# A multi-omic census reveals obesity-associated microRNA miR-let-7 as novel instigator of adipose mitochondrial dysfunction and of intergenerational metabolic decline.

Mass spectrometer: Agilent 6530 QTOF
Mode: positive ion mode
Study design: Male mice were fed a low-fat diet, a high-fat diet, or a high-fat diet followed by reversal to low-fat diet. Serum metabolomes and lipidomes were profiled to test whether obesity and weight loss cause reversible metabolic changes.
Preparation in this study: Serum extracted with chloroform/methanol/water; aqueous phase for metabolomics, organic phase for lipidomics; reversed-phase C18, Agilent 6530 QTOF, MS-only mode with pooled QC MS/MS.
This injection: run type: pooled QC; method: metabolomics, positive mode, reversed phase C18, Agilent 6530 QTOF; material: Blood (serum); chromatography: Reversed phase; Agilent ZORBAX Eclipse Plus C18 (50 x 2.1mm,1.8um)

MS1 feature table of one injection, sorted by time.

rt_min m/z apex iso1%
8.92 612.5948 6.5e2 -
8.92 543.3797 6.2e2 -
8.92 500.3733 6.1e2 -
8.92 453.1943 5.9e2 -
8.94 456.3102 1.7e3 -
8.94 406.3097 1.6e3 -
8.94 873.6156 1.5e3 59
8.94 149.1223 1.4e3 -
8.94 590.4236 1.3e3 -
8.94 941.7029 1.3e3 -
8.94 685.4336 1.0e3 -
8.94 439.2806 9.4e2 -
8.94 700.5566 8.9e2 -
8.94 304.1756 8.7e2 -
8.94 172.0982 8.3e2 -
8.94 474.9424 6.5e2 -
8.94 705.4956 6.3e2 -
8.94 600.4564 6.2e2 -
8.95 383.2091 1.4e3 -
8.95 427.2837 1.2e3 -
8.95 561.3701 1.1e3 -
8.95 457.1591 1.1e3 -
8.95 744.5794 1.1e3 -
8.95 1027.6603 9.7e2 -
8.95 906.8342 8.8e2 -
8.95 978.7620 8.7e2 -
8.95 686.4445 7.7e2 -
8.95 610.9127 7.1e2 -
8.95 523.3177 6.2e2 -
8.95 360.3385 1.6e3 -
8.95 446.8902 1.5e3 -
8.95 393.2996 1.4e3 -
8.95 167.0343 1.4e3 -
8.95 679.4720 1.1e3 -
8.95 216.9261 7.0e2 -
8.95 986.7179 6.6e2 -
8.95 313.2331 6.5e2 -
8.95 542.9286 5.9e2 -
8.95 760.5633 5.5e2 -
8.98 502.3759 1.3e3 -
